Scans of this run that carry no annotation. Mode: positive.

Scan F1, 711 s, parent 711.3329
Vs > 70 % | 511.239 568.276 711.334 511.266
S 30–70 % | 426.223 697.287 127.088 519.214 465.286 663.331 414.194
M 10–30 % | 568.321 244.140 537.237

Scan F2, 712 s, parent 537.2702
Vs > 70 % | 337.186
S 30–70 % | 422.201 261.125 365.181
M 10–30 % | 266.115 281.052 173.093 394.205 277.152
W ≤ 10 % | 369.212 169.135 318.999 282.051 519.264

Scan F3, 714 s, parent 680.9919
Vs > 70 % | 651.338
S 30–70 % | 323.211 244.128 649.318 301.143 564.314 652.351 169.132 242.111 483.211 451.195 511.202 226.123 171.076

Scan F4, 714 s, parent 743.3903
Vs > 70 % | 318.128
S 30–70 % | 398.276 426.271
M 10–30 % | 313.188 327.202 324.226
W ≤ 10 % | 299.210 743.393 431.217 381.255 225.159 568.352 171.077 197.164

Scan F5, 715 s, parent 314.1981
Vs > 70 % | 297.190
S 30–70 % | 314.201
M 10–30 % | 133.085
W ≤ 10 % | 147.102 177.113 103.076 202.109 89.060 214.145 253.162 144.103 258.135 243.146 191.126

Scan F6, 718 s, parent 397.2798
Vs > 70 % | 199.142
M 10–30 % | 171.147
W ≤ 10 % | 210.109 229.147 339.033 126.133 379.107 187.108

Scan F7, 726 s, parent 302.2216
Vs > 70 % | 284.111
S 30–70 % | 261.123
M 10–30 % | 202.109
W ≤ 10 % | 86.097 123.116 162.073 120.081 240.081 102.093 284.181 125.126 145.049 256.190 246.137

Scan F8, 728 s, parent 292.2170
Vs > 70 % | 202.107
S 30–70 % | 143.094 123.117 216.123 245.150
M 10–30 % | 250.155 243.147 193.138 227.140 284.186 184.133 145.049 190.125
W ≤ 10 % | 238.914

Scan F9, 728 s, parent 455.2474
Vs > 70 % | 455.243
S 30–70 % | 305.164
M 10–30 % | 133.086 243.119 411.214 155.067 367.198 111.043 89.063 199.098 125.062
W ≤ 10 % | 217.105 287.146 99.042

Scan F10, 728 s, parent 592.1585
Vs > 70 % | 483.095 315.042
S 30–70 % | 574.158 314.035 574.123
M 10–30 % | 531.154 302.038 455.097 286.034 316.042 357.035 272.043 316.061 330.036

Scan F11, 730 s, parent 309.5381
Vs > 70 % | 202.108 216.122 143.094
S 30–70 % | 276.175 238.163 302.195 245.147 272.165 145.050 250.155 159.063 123.116 234.175 221.161

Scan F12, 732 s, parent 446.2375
Vs > 70 % | 446.242 342.020
M 10–30 % | 341.016 430.092
W ≤ 10 % | 147.065 102.091 148.070 325.993 207.028 246.159 359.037 73.049 202.106 400.104

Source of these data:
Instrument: TripleTOF 5600
Study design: Aspergillus sydowii was grown at optimal (1 M) and saturated (5.13 M) NaCl to study the metabolome under hypersaline stress. Culture supernatants were compared with their matching salt media controls without the fungus.
Preparation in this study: Cell-free supernatant lyophilized, extracted with cold acetone, resuspended in water:acetonitrile 95:5. Phenyl-Hexyl nanoLC, TripleTOF 5600+ ESI positive, data-dependent acquisition.
This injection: method: TripleTOF 5600+ positive, Phenyl-Hexyl nanoLC; run type: pooled QC
Title: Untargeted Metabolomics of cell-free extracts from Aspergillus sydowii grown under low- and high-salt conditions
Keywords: untargeted metabolomics, exometabolome, aspergillus
Repository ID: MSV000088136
